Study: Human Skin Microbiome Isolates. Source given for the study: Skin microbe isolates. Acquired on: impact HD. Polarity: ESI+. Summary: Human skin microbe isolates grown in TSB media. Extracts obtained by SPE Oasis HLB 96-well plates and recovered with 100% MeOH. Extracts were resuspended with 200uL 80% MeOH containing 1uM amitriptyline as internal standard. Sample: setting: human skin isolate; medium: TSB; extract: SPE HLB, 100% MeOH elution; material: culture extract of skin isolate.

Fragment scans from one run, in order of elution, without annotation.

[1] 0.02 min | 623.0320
ms2 <- data.frame(mzs = c(540.0043, 623.0316, 477.9853, 558.0157, 475.9900, 393.9642, 455.9826, 413.9708, 415.9664, 331.9439),
  intensities = c(100, 93, 36, 30, 21, 19, 16, 13, 12, 10))

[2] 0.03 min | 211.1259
ms2 <- data.frame(mzs = c(138.1018, 211.1266, 154.0493, 70.0300, 183.1289, 98.0299, 114.0632, 155.1301, 153.0420, 122.9985),
  intensities = c(100, 82, 59, 45, 38, 37, 37, 21, 15, 15))

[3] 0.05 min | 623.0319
ms2 <- data.frame(mzs = c(540.0042, 623.0323, 477.9860, 558.0150, 475.9897, 393.9634, 455.9821, 413.9711, 415.9678, 331.9448),
  intensities = c(100, 99, 40, 34, 23, 23, 20, 14, 13, 12))

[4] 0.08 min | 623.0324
ms2 <- data.frame(mzs = c(540.0040, 623.0313, 477.9849, 558.0156, 393.9632, 475.9906, 455.9820, 413.9690, 415.9666, 331.9435),
  intensities = c(100, 92, 36, 33, 22, 20, 18, 14, 13, 11))

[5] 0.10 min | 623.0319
ms2 <- data.frame(mzs = c(540.0040, 623.0315, 477.9859, 558.0150, 475.9901, 393.9640, 455.9821, 413.9711, 415.9667, 331.9435),
  intensities = c(100, 94, 37, 34, 20, 19, 17, 14, 12, 11))

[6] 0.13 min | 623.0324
ms2 <- data.frame(mzs = c(540.0032, 623.0322, 477.9849, 558.0151, 393.9634, 455.9832, 475.9898, 413.9709, 415.9669, 541.0078),
  intensities = c(100, 98, 38, 31, 23, 19, 19, 13, 13, 11))

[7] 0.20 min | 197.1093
ms2 <- data.frame(mzs = c(154.0502, 70.0304, 197.1095, 124.0848, 98.0297, 169.1123, 141.1124, 153.0416, 72.0471, 111.9991),
  intensities = c(100, 60, 49, 46, 43, 31, 20, 19, 18, 13))

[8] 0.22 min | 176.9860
ms2 <- data.frame(mzs = c(70.0304, 130.0712, 98.9458, 148.9877, 175.0966, 71.0338, 84.0505, 116.0413, 133.0054, 82.9465),
  intensities = c(100, 20, 10, 7, 5, 5, 4, 4, 4, 4))

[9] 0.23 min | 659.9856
ms2 <- data.frame(mzs = c(191.0576, 219.0661, 657.3669, 226.9342, 658.3073, 658.3669, 657.3036, 158.9426, 207.0317, 327.0407),
  intensities = c(100, 66, 55, 38, 32, 30, 23, 23, 18, 18))

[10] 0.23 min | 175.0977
ms2 <- data.frame(mzs = c(70.0302, 130.0702, 116.0429, 84.0480, 158.0699, 71.0156, 110.0413, 112.0590, 72.0482, 97.0467),
  intensities = c(100, 21, 13, 7, 6, 4, 4, 4, 3, 3))

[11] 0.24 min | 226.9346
ms2 <- data.frame(mzs = c(125.0442, 209.1101, 154.0503, 210.1137, 181.1129, 70.0302, 84.0483, 126.0480, 153.0422, 169.0753),
  intensities = c(100, 97, 52, 21, 19, 15, 12, 12, 10, 8))

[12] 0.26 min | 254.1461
ms2 <- data.frame(mzs = c(195.0934, 167.0958, 125.0443, 98.0297, 194.1092, 254.1463, 196.0968, 70.0302, 122.0693, 166.1115),
  intensities = c(100, 42, 23, 13, 12, 10, 8, 5, 4, 4))

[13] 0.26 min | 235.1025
ms2 <- data.frame(mzs = c(110.0425, 235.1025, 162.0798, 217.0908, 82.0195, 207.1052, 166.0391, 93.0135, 70.0305, 154.0504),
  intensities = c(100, 53, 17, 9, 9, 7, 6, 5, 5, 5))

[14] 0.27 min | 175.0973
ms2 <- data.frame(mzs = c(70.0304, 130.0710, 116.0420, 84.0484, 112.0584, 71.0138, 175.0970, 71.0337, 98.0283, 158.0694),
  intensities = c(100, 22, 15, 9, 8, 5, 5, 4, 4, 4))

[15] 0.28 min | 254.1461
ms2 <- data.frame(mzs = c(195.0933, 167.0957, 125.0442, 98.0296, 194.1090, 254.1460, 196.0966, 70.0303, 122.0692, 166.1115),
  intensities = c(100, 43, 25, 15, 12, 10, 8, 5, 4, 4))

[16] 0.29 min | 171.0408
ms2 <- data.frame(mzs = c(134.0342, 152.0469, 135.0376, 124.0487, 106.0358, 153.0499, 123.0407, 79.0209, 171.0404, 80.0163),
  intensities = c(100, 18, 13, 9, 6, 3, 3, 3, 2, 2))

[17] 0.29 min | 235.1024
ms2 <- data.frame(mzs = c(110.0425, 235.1025, 162.0802, 82.0198, 207.1051, 217.0910, 146.0358, 93.0135, 83.0278, 154.0503),
  intensities = c(100, 47, 15, 9, 7, 7, 7, 6, 6, 6))

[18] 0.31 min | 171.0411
ms2 <- data.frame(mzs = c(134.0341, 152.0466, 135.0382, 124.0486, 106.0361, 79.0204, 123.0406, 94.0339, 153.0505, 171.0410),
  intensities = c(100, 18, 12, 8, 6, 3, 3, 3, 2, 2))

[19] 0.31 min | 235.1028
ms2 <- data.frame(mzs = c(110.0425, 235.1023, 162.0799, 146.0350, 217.0913, 207.1059, 82.0198, 83.0275, 93.0136, 166.0389),
  intensities = c(100, 52, 18, 11, 9, 8, 8, 6, 6, 6))

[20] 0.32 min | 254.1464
ms2 <- data.frame(mzs = c(195.0932, 167.0958, 125.0441, 194.1093, 98.0296, 254.1460, 196.0963, 122.0697, 70.0301, 166.1116),
  intensities = c(100, 45, 24, 15, 12, 10, 8, 4, 4, 4))

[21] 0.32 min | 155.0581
ms2 <- data.frame(mzs = c(155.0580, 70.0299, 82.0324, 127.0595, 92.9890, 135.0356, 85.0078, 111.9989, 110.0420, 84.0486),
  intensities = c(100, 86, 58, 55, 24, 24, 18, 17, 17, 14))

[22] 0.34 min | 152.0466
ms2 <- data.frame(mzs = c(134.0340, 135.0664, 106.0357, 94.0337, 150.0526, 80.0159, 108.0148, 135.0048, 123.0410, 127.0601),
  intensities = c(100, 19, 18, 17, 13, 10, 10, 9, 7, 7))

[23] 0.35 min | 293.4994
ms2 <- data.frame(mzs = c(84.0483, 110.0425, 231.1077, 129.0759, 136.0502, 291.1310, 275.1252, 120.0529, 249.0835, 156.0537),
  intensities = c(100, 79, 64, 64, 48, 44, 42, 34, 26, 24))

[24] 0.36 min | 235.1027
ms2 <- data.frame(mzs = c(110.0425, 235.1025, 146.0358, 162.0795, 82.0195, 83.0275, 217.0907, 207.1050, 93.0137, 70.0304),
  intensities = c(100, 44, 19, 15, 10, 7, 7, 7, 6, 6))

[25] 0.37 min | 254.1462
ms2 <- data.frame(mzs = c(195.0933, 167.0957, 125.0442, 194.1091, 98.0297, 254.1459, 196.0963, 166.1119, 122.0694, 70.0303),
  intensities = c(100, 48, 21, 19, 13, 11, 7, 5, 3, 3))

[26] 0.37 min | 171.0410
ms2 <- data.frame(mzs = c(134.0345, 70.0301, 152.0467, 135.0380, 130.0387, 146.0361, 169.0747, 96.0497, 124.0491, 106.0351),
  intensities = c(100, 28, 22, 18, 16, 15, 15, 11, 11, 8))

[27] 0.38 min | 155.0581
ms2 <- data.frame(mzs = c(155.0581, 70.0305, 127.0603, 82.0319, 85.0067, 99.0626, 135.0658, 124.0363, 136.0497, 98.0294),
  intensities = c(100, 65, 43, 36, 11, 10, 8, 8, 8, 7))

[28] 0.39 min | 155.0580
ms2 <- data.frame(mzs = c(155.0579, 70.0301, 82.0321, 127.0600, 85.0064, 99.0612, 98.0295, 124.0368, 83.0379, 136.0513),
  intensities = c(100, 74, 40, 32, 13, 11, 8, 4, 4, 4))

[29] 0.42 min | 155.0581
ms2 <- data.frame(mzs = c(155.0580, 70.0304, 82.0322, 127.0601, 85.0074, 99.0611, 124.0366, 98.0296, 71.0340, 153.0424),
  intensities = c(100, 61, 48, 41, 14, 11, 9, 8, 5, 5))

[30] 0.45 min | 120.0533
ms2 <- data.frame(mzs = c(103.0238, 91.0227, 77.0042, 105.0156, 120.0517, 102.0163, 104.0269, 118.0380, 95.0178, 65.0031),
  intensities = c(100, 49, 34, 26, 25, 20, 12, 12, 9, 7))

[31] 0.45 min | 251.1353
ms2 <- data.frame(mzs = c(195.0933, 167.0958, 110.0426, 125.0443, 98.0296, 178.1128, 194.1095, 196.0967, 251.1352, 70.0303),
  intensities = c(100, 31, 20, 20, 10, 6, 5, 4, 4, 3))

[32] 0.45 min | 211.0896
ms2 <- data.frame(mzs = c(211.0897, 114.0268, 98.0294, 168.0332, 70.0303, 86.0276, 165.0795, 146.0359, 170.0500, 186.0455),
  intensities = c(100, 59, 52, 36, 33, 27, 23, 22, 19, 15))

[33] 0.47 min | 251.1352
ms2 <- data.frame(mzs = c(195.0932, 110.0424, 167.0957, 125.0441, 178.1129, 98.0296, 251.1354, 194.1092, 136.0369, 196.0965),
  intensities = c(100, 32, 30, 20, 10, 10, 6, 5, 4, 3))

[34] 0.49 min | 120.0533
ms2 <- data.frame(mzs = c(103.0245, 91.0236, 77.0052, 120.0543, 102.0154, 104.0286, 93.0378, 95.0185, 92.0269, 118.0372),
  intensities = c(100, 51, 26, 21, 17, 14, 13, 11, 10, 7))

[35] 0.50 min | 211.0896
ms2 <- data.frame(mzs = c(211.0897, 114.0265, 98.0294, 70.0301, 146.0358, 168.0334, 86.0276, 165.0794, 170.0496, 120.0169),
  intensities = c(100, 80, 76, 39, 34, 33, 24, 20, 19, 15))

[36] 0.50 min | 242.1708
ms2 <- data.frame(mzs = c(141.0770, 225.1425, 113.0791, 197.1450, 181.0763, 152.1195, 84.0483, 112.0473, 125.0440, 86.0640),
  intensities = c(100, 97, 54, 54, 48, 38, 34, 25, 25, 22))

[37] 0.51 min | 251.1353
ms2 <- data.frame(mzs = c(195.0932, 110.0425, 136.0364, 167.0954, 125.0440, 178.1123, 98.0294, 251.1336, 194.1094, 120.0539),
  intensities = c(100, 46, 32, 28, 28, 12, 9, 7, 7, 7))

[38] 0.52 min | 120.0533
ms2 <- data.frame(mzs = c(103.0245, 91.0227, 77.0045, 95.0176, 120.0534, 104.0275, 105.0169, 102.0155, 118.0360, 65.0048),
  intensities = c(100, 37, 24, 14, 13, 10, 8, 7, 7, 5))

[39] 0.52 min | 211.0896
ms2 <- data.frame(mzs = c(211.0896, 114.0269, 98.0297, 146.0357, 70.0302, 86.0276, 168.0325, 118.0367, 138.1024, 120.0167),
  intensities = c(100, 73, 59, 32, 26, 25, 21, 19, 10, 9))

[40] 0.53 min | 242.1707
ms2 <- data.frame(mzs = c(141.0774, 225.1424, 113.0795, 197.1456, 181.0759, 152.1195, 84.0486, 112.0467, 86.0643, 85.0074),
  intensities = c(100, 83, 61, 52, 51, 44, 33, 29, 24, 21))

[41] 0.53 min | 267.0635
ms2 <- data.frame(mzs = c(120.0533, 211.1259, 130.9757, 183.1293, 148.9886, 166.0636, 100.0449, 110.0422, 103.0240, 203.0607),
  intensities = c(100, 31, 29, 19, 18, 17, 12, 9, 9, 9))

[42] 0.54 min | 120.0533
ms2 <- data.frame(mzs = c(103.0248, 91.0230, 77.0050, 120.0538, 102.0163, 95.0183, 118.0384, 105.0163, 65.0019, 92.0254),
  intensities = c(100, 46, 27, 20, 12, 7, 7, 6, 5, 5))

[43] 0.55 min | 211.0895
ms2 <- data.frame(mzs = c(211.0894, 114.0265, 98.0295, 70.0303, 146.0352, 86.0279, 168.0344, 120.0167, 118.0380, 132.0193),
  intensities = c(100, 65, 61, 28, 26, 24, 15, 12, 12, 9))

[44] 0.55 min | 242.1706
ms2 <- data.frame(mzs = c(225.1425, 141.0777, 197.1455, 181.0762, 113.0790, 152.1199, 84.0485, 86.0644, 112.0472, 113.0059),
  intensities = c(100, 98, 63, 58, 54, 46, 40, 32, 26, 22))

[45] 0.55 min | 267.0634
ms2 <- data.frame(mzs = c(120.0531, 211.1258, 130.9758, 183.1285, 148.9875, 100.0455, 166.0643, 98.0300, 167.0010, 203.0614),
  intensities = c(100, 46, 31, 30, 28, 18, 18, 15, 13, 13))

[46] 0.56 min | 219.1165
ms2 <- data.frame(mzs = c(158.0367, 130.0391, 159.0442, 86.0644, 107.0199, 132.0193, 145.0510, 120.0531, 110.0432, 131.0412),
  intensities = c(100, 74, 59, 28, 22, 19, 18, 12, 11, 10))

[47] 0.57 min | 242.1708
ms2 <- data.frame(mzs = c(225.1424, 141.0774, 113.0788, 181.0764, 197.1452, 152.1198, 84.0485, 86.0642, 112.0469, 85.0075),
  intensities = c(100, 96, 65, 58, 56, 52, 48, 29, 27, 23))

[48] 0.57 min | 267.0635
ms2 <- data.frame(mzs = c(211.1262, 120.0532, 183.1283, 130.9755, 148.9884, 98.0294, 167.0011, 267.0641, 166.0640, 176.0354),
  intensities = c(100, 92, 75, 54, 41, 24, 21, 19, 17, 17))

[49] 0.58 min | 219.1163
ms2 <- data.frame(mzs = c(130.0388, 158.0368, 159.0439, 86.0644, 107.0201, 132.0184, 145.0514, 120.0536, 160.0495, 157.0535),
  intensities = c(100, 84, 60, 32, 29, 28, 20, 12, 12, 12))

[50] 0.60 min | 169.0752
ms2 <- data.frame(mzs = c(70.0303, 169.0754, 121.0565, 98.0302, 104.0278, 96.0499, 72.0100, 103.0253, 120.0528, 124.0485),
  intensities = c(100, 55, 48, 39, 38, 20, 20, 16, 11, 10))

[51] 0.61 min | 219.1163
ms2 <- data.frame(mzs = c(158.0375, 130.0389, 86.0649, 132.0197, 120.0535, 107.0199, 157.0523, 110.0424, 159.0429, 145.0512),
  intensities = c(100, 97, 81, 63, 58, 42, 30, 30, 25, 25))

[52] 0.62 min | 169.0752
ms2 <- data.frame(mzs = c(70.0303, 169.0757, 98.0302, 72.0098, 134.0341, 130.0388, 96.0500, 104.0278, 152.0470, 120.0519),
  intensities = c(100, 61, 37, 24, 24, 21, 20, 18, 13, 11))

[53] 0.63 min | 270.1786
ms2 <- data.frame(mzs = c(211.1259, 183.1285, 98.0297, 270.1790, 141.0775, 166.1005, 138.1032, 212.1283, 130.9756, 148.9878),
  intensities = c(100, 72, 24, 16, 13, 12, 10, 9, 9, 8))

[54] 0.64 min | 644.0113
ms2 <- data.frame(mzs = c(644.0074, 460.1985, 227.0879, 328.1405, 129.0787, 234.0918, 442.1881, 244.1177, 199.0890, 189.0696),
  intensities = c(100, 64, 32, 22, 18, 16, 15, 15, 14, 12))

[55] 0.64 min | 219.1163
ms2 <- data.frame(mzs = c(130.0388, 120.0537, 158.0363, 86.0638, 132.0179, 110.0435, 84.0481, 132.0768, 70.0301, 145.0538),
  intensities = c(100, 96, 75, 65, 62, 36, 33, 32, 29, 23))

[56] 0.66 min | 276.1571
ms2 <- data.frame(mzs = c(120.0532, 175.0653, 259.1295, 91.0229, 136.0496, 186.1073, 231.1327, 84.0483, 130.0392, 129.0752),
  intensities = c(100, 94, 91, 65, 42, 41, 36, 33, 21, 16))

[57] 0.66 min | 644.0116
ms2 <- data.frame(mzs = c(644.0072, 460.1982, 234.0928, 129.0732, 227.0855, 199.0888, 642.2919, 328.1418, 425.1911, 189.0638),
  intensities = c(100, 38, 27, 21, 18, 17, 14, 13, 11, 11))

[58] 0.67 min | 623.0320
ms2 <- data.frame(mzs = c(540.0040, 623.0312, 477.9854, 558.0144, 475.9906, 393.9622, 455.9827, 413.9697, 415.9669, 331.9437),
  intensities = c(100, 98, 37, 33, 23, 21, 18, 14, 14, 12))

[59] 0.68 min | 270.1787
ms2 <- data.frame(mzs = c(211.1258, 183.1284, 98.0295, 270.1789, 141.0778, 138.1023, 166.1001, 212.1289, 113.0785, 130.9752),
  intensities = c(100, 73, 25, 14, 14, 12, 11, 8, 8, 7))

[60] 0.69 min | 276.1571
ms2 <- data.frame(mzs = c(120.0530, 259.1297, 175.0654, 91.0226, 186.1075, 231.1324, 84.0479, 136.0504, 112.0474, 130.0393),
  intensities = c(100, 85, 83, 73, 39, 37, 35, 33, 22, 20))

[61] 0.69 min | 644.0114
ms2 <- data.frame(mzs = c(644.0114, 460.1986, 227.0858, 642.3192, 189.0679, 425.1968, 234.0912, 203.0845, 199.0887, 171.0512),
  intensities = c(100, 65, 24, 19, 19, 18, 17, 16, 15, 14))

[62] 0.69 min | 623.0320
ms2 <- data.frame(mzs = c(540.0043, 623.0317, 477.9852, 558.0153, 475.9897, 393.9629, 455.9830, 415.9664, 413.9709, 331.9435),
  intensities = c(100, 98, 37, 35, 24, 24, 20, 17, 14, 12))

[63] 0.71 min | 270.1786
ms2 <- data.frame(mzs = c(211.1257, 183.1285, 98.0298, 270.1786, 166.1005, 141.0776, 138.1023, 212.1294, 130.9758, 148.9882),
  intensities = c(100, 76, 22, 19, 14, 12, 12, 11, 10, 7))

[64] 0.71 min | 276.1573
ms2 <- data.frame(mzs = c(259.1293, 120.0533, 175.0648, 91.0226, 186.1072, 231.1318, 136.0507, 84.0481, 130.0388, 112.0474),
  intensities = c(100, 97, 92, 77, 45, 43, 39, 31, 25, 19))

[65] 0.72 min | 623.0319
ms2 <- data.frame(mzs = c(540.0041, 623.0316, 477.9849, 558.0142, 475.9896, 393.9634, 455.9822, 415.9664, 331.9438, 413.9708),
  intensities = c(100, 96, 39, 32, 23, 21, 20, 14, 12, 12))

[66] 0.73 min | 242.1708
ms2 <- data.frame(mzs = c(141.0773, 225.1426, 113.0789, 197.1455, 152.1199, 84.0483, 112.0471, 86.0642, 113.0062, 85.0075),
  intensities = c(100, 87, 64, 53, 49, 43, 28, 24, 22, 18))

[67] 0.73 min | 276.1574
ms2 <- data.frame(mzs = c(120.0531, 259.1292, 175.0650, 91.0226, 186.1072, 231.1325, 84.0481, 136.0498, 130.0385, 112.0471),
  intensities = c(100, 88, 86, 71, 45, 44, 33, 30, 23, 20))

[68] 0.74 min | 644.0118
ms2 <- data.frame(mzs = c(644.0089, 460.1997, 227.0856, 244.1490, 129.0770, 328.1378, 226.1372, 234.0922, 414.2284, 244.1081),
  intensities = c(100, 31, 21, 20, 17, 15, 14, 13, 13, 12))

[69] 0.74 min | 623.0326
ms2 <- data.frame(mzs = c(540.0037, 623.0311, 477.9851, 558.0150, 475.9890, 455.9820, 393.9629, 415.9666, 413.9695, 331.9436),
  intensities = c(100, 99, 37, 32, 23, 20, 19, 15, 13, 12))

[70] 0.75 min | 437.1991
ms2 <- data.frame(mzs = c(203.0843, 136.0505, 70.0305, 212.1213, 207.0950, 155.0582, 110.0425, 156.0535, 127.0604, 269.1477),
  intensities = c(100, 72, 27, 21, 19, 19, 18, 15, 15, 13))

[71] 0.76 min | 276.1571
ms2 <- data.frame(mzs = c(259.1295, 120.0533, 175.0650, 91.0229, 231.1323, 186.1077, 136.0505, 84.0481, 112.0472, 130.0393),
  intensities = c(100, 100, 91, 76, 49, 46, 31, 27, 18, 18))

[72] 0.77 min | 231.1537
ms2 <- data.frame(mzs = c(86.0646, 70.0303, 116.0422, 186.0709, 143.0478, 156.0563, 142.0802, 159.0684, 229.0867, 141.0765),
  intensities = c(100, 37, 28, 28, 21, 18, 17, 16, 15, 15))

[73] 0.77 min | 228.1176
ms2 <- data.frame(mzs = c(141.0775, 113.0790, 85.0074, 86.0643, 211.0893, 169.0755, 96.0499, 113.0061, 84.0480, 70.0303),
  intensities = c(100, 58, 26, 22, 17, 14, 14, 11, 10, 9))

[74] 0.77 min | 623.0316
ms2 <- data.frame(mzs = c(540.0037, 623.0316, 477.9852, 558.0141, 475.9896, 393.9630, 455.9836, 413.9717, 415.9663, 331.9444),
  intensities = c(100, 99, 41, 32, 23, 21, 18, 14, 14, 11))

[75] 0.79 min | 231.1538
ms2 <- data.frame(mzs = c(86.0644, 116.0431, 70.0303, 186.0709, 84.0482, 143.0500, 72.0459, 141.0784, 142.0818, 156.0558),
  intensities = c(100, 32, 26, 16, 14, 12, 11, 10, 10, 9))

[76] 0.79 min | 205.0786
ms2 <- data.frame(mzs = c(118.0373, 146.0356, 143.0481, 144.0559, 132.0549, 142.0403, 115.0261, 170.0383, 130.0389, 159.0687),
  intensities = c(100, 95, 43, 38, 27, 20, 17, 17, 16, 15))

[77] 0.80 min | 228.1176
ms2 <- data.frame(mzs = c(141.0772, 113.0784, 86.0643, 85.0075, 169.0750, 113.0072, 211.0891, 116.0426, 96.0499, 84.0482),
  intensities = c(100, 51, 22, 19, 16, 14, 13, 12, 11, 10))

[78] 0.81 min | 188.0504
ms2 <- data.frame(mzs = c(118.0375, 143.0480, 115.0260, 146.0355, 91.0230, 144.0553, 142.0404, 117.0300, 170.0382, 116.0327),
  intensities = c(100, 77, 41, 30, 25, 24, 24, 21, 11, 9))

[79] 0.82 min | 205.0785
ms2 <- data.frame(mzs = c(118.0374, 146.0356, 143.0482, 144.0560, 132.0550, 142.0402, 115.0262, 170.0382, 130.0389, 117.0306),
  intensities = c(100, 89, 44, 40, 28, 22, 20, 19, 17, 14))

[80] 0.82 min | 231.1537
ms2 <- data.frame(mzs = c(86.0646, 116.0426, 70.0301, 72.0464, 84.0480, 143.0482, 69.0346, 186.0708, 142.0799, 129.0753),
  intensities = c(100, 44, 39, 22, 21, 15, 14, 11, 9, 9))

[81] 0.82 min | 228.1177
ms2 <- data.frame(mzs = c(141.0772, 113.0789, 86.0646, 85.0072, 70.0303, 116.0423, 211.0894, 96.0502, 169.0755, 113.0061),
  intensities = c(100, 63, 36, 28, 25, 23, 20, 16, 14, 13))

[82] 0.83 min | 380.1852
ms2 <- data.frame(mzs = c(156.0537, 110.0427, 380.1837, 197.1082, 86.0644, 157.0558, 84.0113, 111.0459, 136.0494, 269.1480),
  intensities = c(100, 90, 18, 14, 11, 9, 7, 6, 6, 6))

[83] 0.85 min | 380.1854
ms2 <- data.frame(mzs = c(156.0533, 110.0424, 380.1853, 86.0641, 197.1092, 157.0569, 129.0778, 111.0458, 136.0503, 84.0114),
  intensities = c(100, 97, 16, 15, 14, 7, 7, 6, 6, 6))

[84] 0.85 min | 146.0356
ms2 <- data.frame(mzs = c(91.0226, 117.0298, 118.0373, 143.0486, 144.0566, 115.0258, 116.0332, 128.0222, 89.0061, 90.0152),
  intensities = c(100, 71, 63, 37, 32, 30, 12, 11, 9, 8))

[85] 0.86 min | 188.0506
ms2 <- data.frame(mzs = c(118.0374, 143.0482, 115.0262, 142.0406, 146.0357, 91.0228, 144.0555, 117.0304, 170.0387, 116.0317),
  intensities = c(100, 72, 38, 26, 25, 22, 21, 18, 10, 7))

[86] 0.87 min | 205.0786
ms2 <- data.frame(mzs = c(118.0374, 146.0356, 143.0481, 144.0557, 132.0548, 142.0405, 115.0261, 130.0390, 170.0381, 159.0687),
  intensities = c(100, 85, 41, 39, 27, 20, 20, 17, 16, 13))

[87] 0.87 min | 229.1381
ms2 <- data.frame(mzs = c(116.0428, 86.0641, 70.0303, 141.0773, 113.0783, 84.0481, 72.0463, 85.0065, 134.9988, 113.0060),
  intensities = c(100, 86, 70, 54, 26, 23, 13, 13, 11, 10))

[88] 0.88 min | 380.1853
ms2 <- data.frame(mzs = c(110.0425, 156.0533, 197.1091, 380.1832, 86.0645, 111.0462, 157.0567, 129.0396, 129.0758, 173.1071),
  intensities = c(100, 98, 17, 13, 10, 10, 10, 6, 6, 5))

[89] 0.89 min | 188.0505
ms2 <- data.frame(mzs = c(118.0375, 143.0483, 115.0260, 142.0401, 146.0356, 91.0228, 144.0553, 117.0302, 170.0386, 116.0313),
  intensities = c(100, 77, 41, 29, 28, 26, 25, 21, 10, 9))

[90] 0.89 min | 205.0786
ms2 <- data.frame(mzs = c(118.0374, 146.0357, 143.0483, 144.0560, 132.0549, 142.0404, 115.0261, 170.0382, 130.0388, 159.0689),
  intensities = c(100, 92, 46, 39, 29, 22, 20, 19, 17, 14))

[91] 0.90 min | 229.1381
ms2 <- data.frame(mzs = c(116.0425, 86.0643, 70.0305, 141.0770, 113.0791, 84.0486, 72.0462, 129.0766, 85.0071, 124.9916),
  intensities = c(100, 71, 55, 52, 29, 23, 14, 14, 10, 9))

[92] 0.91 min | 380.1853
ms2 <- data.frame(mzs = c(156.0535, 110.0425, 197.1083, 86.0652, 380.1842, 173.1064, 129.0760, 157.0569, 111.0450, 84.0117),
  intensities = c(100, 93, 14, 14, 12, 7, 6, 6, 6, 5))

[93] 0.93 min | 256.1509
ms2 <- data.frame(mzs = c(244.1507, 70.0305, 127.0601, 147.0888, 130.0603, 129.0759, 84.0481, 183.1290, 155.0580, 195.0948),
  intensities = c(100, 74, 67, 63, 54, 49, 49, 44, 34, 18))

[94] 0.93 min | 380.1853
ms2 <- data.frame(mzs = c(156.0536, 110.0424, 380.1825, 197.1097, 86.0637, 157.0577, 378.2039, 129.0760, 173.1062, 70.0299),
  intensities = c(100, 98, 21, 21, 12, 10, 10, 10, 9, 8))

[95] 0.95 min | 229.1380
ms2 <- data.frame(mzs = c(116.0424, 86.0643, 141.0773, 70.0300, 84.0485, 113.0790, 72.0465, 129.0752, 85.0083, 134.9970),
  intensities = c(100, 68, 37, 36, 29, 21, 17, 16, 12, 7))

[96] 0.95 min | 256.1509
ms2 <- data.frame(mzs = c(244.1501, 70.0302, 127.0605, 147.0883, 130.0597, 129.0755, 183.1285, 155.0578, 84.0485, 195.0934),
  intensities = c(100, 57, 56, 49, 40, 40, 33, 30, 28, 15))

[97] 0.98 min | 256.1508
ms2 <- data.frame(mzs = c(244.1492, 70.0304, 147.0887, 127.0601, 130.0604, 183.1291, 155.0578, 84.0479, 129.0759, 226.1384),
  intensities = c(100, 83, 74, 71, 46, 39, 37, 37, 36, 18))

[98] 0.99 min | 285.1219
ms2 <- data.frame(mzs = c(110.0427, 120.0530, 212.1006, 285.1213, 257.1239, 166.0387, 70.0298, 188.0517, 213.1036, 83.0266),
  intensities = c(100, 43, 33, 25, 11, 10, 8, 6, 6, 6))

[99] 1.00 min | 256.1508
ms2 <- data.frame(mzs = c(244.1496, 70.0302, 127.0599, 147.0885, 130.0599, 183.1281, 84.0481, 129.0758, 155.0580, 226.1373),
  intensities = c(100, 84, 70, 66, 46, 40, 40, 40, 34, 20))

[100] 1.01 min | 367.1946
ms2 <- data.frame(mzs = c(231.1083, 110.0425, 181.0760, 129.0756, 284.1221, 209.0734, 147.0524, 130.0233, 249.0823, 84.0475),
  intensities = c(100, 90, 80, 74, 69, 62, 47, 37, 33, 32))

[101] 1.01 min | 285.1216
ms2 <- data.frame(mzs = c(110.0422, 120.0532, 212.1004, 285.1207, 166.0398, 82.0192, 257.1245, 268.0952, 70.0302, 84.0485),
  intensities = c(100, 37, 35, 26, 11, 9, 8, 8, 8, 7))

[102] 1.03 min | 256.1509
ms2 <- data.frame(mzs = c(244.1502, 70.0302, 147.0886, 127.0601, 183.1284, 84.0480, 130.0600, 129.0759, 155.0581, 86.0637),
  intensities = c(100, 85, 76, 70, 46, 45, 42, 40, 36, 17))

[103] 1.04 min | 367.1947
ms2 <- data.frame(mzs = c(231.1077, 110.0424, 181.0764, 284.1225, 129.0760, 130.0235, 209.0752, 147.0527, 249.0840, 156.0547),
  intensities = c(100, 86, 78, 74, 73, 54, 34, 33, 25, 22))

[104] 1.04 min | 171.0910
ms2 <- data.frame(mzs = c(115.0260, 98.0659, 116.0266, 142.0423, 70.0299, 134.0345, 114.0620, 86.0635, 72.0119, 113.0088),
  intensities = c(100, 14, 13, 11, 11, 11, 10, 10, 9, 9))

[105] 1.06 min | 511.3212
ms2 <- data.frame(mzs = c(244.1499, 155.0579, 127.0600, 511.3203, 147.0881, 245.1536, 226.1381, 129.0759, 70.0300, 156.0615),
  intensities = c(100, 63, 37, 28, 18, 16, 14, 12, 6, 5))

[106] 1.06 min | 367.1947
ms2 <- data.frame(mzs = c(110.0422, 181.0758, 231.1072, 129.0757, 284.1230, 209.0734, 130.0228, 249.0831, 147.0523, 84.0116),
  intensities = c(100, 88, 85, 80, 65, 53, 46, 41, 40, 27))

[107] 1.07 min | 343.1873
ms2 <- data.frame(mzs = c(136.0503, 127.0599, 155.0577, 70.0299, 129.0752, 119.0211, 84.0479, 91.0226, 183.1288, 244.1487),
  intensities = c(100, 90, 63, 26, 22, 16, 15, 15, 12, 10))

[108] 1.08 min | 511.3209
ms2 <- data.frame(mzs = c(244.1501, 155.0580, 127.0601, 147.0888, 511.3213, 245.1533, 226.1383, 129.0757, 70.0301, 130.0602),
  intensities = c(100, 63, 35, 22, 22, 18, 16, 13, 10, 7))

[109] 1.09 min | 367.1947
ms2 <- data.frame(mzs = c(110.0421, 231.1067, 129.0759, 181.0759, 284.1221, 209.0749, 147.0522, 130.0235, 70.0299, 84.0117),
  intensities = c(100, 76, 64, 64, 62, 44, 33, 31, 24, 23))

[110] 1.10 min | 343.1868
ms2 <- data.frame(mzs = c(127.0596, 136.0504, 155.0583, 70.0306, 129.0761, 119.0211, 284.1270, 130.0387, 183.1281, 110.0419),
  intensities = c(100, 99, 92, 37, 29, 26, 18, 17, 15, 14))

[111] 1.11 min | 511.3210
ms2 <- data.frame(mzs = c(244.1499, 155.0581, 127.0599, 511.3197, 147.0886, 226.1385, 129.0757, 245.1526, 156.0618, 70.0306),
  intensities = c(100, 62, 40, 19, 19, 15, 14, 14, 7, 7))

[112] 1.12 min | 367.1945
ms2 <- data.frame(mzs = c(110.0425, 231.1065, 129.0756, 284.1236, 181.0778, 209.0737, 70.0306, 169.1101, 178.1125, 147.0534),
  intensities = c(100, 96, 87, 74, 67, 57, 36, 35, 33, 30))

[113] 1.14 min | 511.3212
ms2 <- data.frame(mzs = c(244.1499, 155.0581, 127.0603, 511.3195, 147.0883, 245.1515, 129.0757, 226.1381, 70.0294, 130.0596),
  intensities = c(100, 67, 36, 27, 19, 14, 10, 10, 10, 7))

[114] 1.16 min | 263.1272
ms2 <- data.frame(mzs = c(86.0644, 70.0306, 91.0230, 120.0542, 175.0659, 171.0907, 130.0387, 133.0055, 84.0485, 132.0544),
  intensities = c(100, 75, 60, 44, 40, 37, 34, 25, 24, 23))

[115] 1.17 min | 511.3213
ms2 <- data.frame(mzs = c(244.1497, 155.0581, 127.0599, 511.3207, 147.0883, 245.1524, 129.0752, 226.1385, 70.0301, 156.0606),
  intensities = c(100, 56, 38, 29, 19, 17, 13, 12, 9, 9))

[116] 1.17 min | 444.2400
ms2 <- data.frame(mzs = c(244.1131, 147.0523, 173.1064, 230.0973, 130.0233, 245.1168, 70.0299, 227.0871, 86.0646, 155.0592),
  intensities = c(100, 59, 30, 27, 20, 17, 16, 10, 10, 8))

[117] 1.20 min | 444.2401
ms2 <- data.frame(mzs = c(244.1136, 147.0521, 173.1059, 230.0975, 130.0235, 70.0305, 245.1158, 227.0862, 86.0645, 129.0764),
  intensities = c(100, 60, 29, 17, 16, 16, 12, 11, 9, 8))

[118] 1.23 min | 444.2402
ms2 <- data.frame(mzs = c(244.1139, 147.0521, 173.1070, 230.0966, 70.0302, 227.0871, 130.0227, 129.0767, 127.0604, 245.1156),
  intensities = c(100, 60, 33, 19, 18, 17, 16, 12, 11, 11))
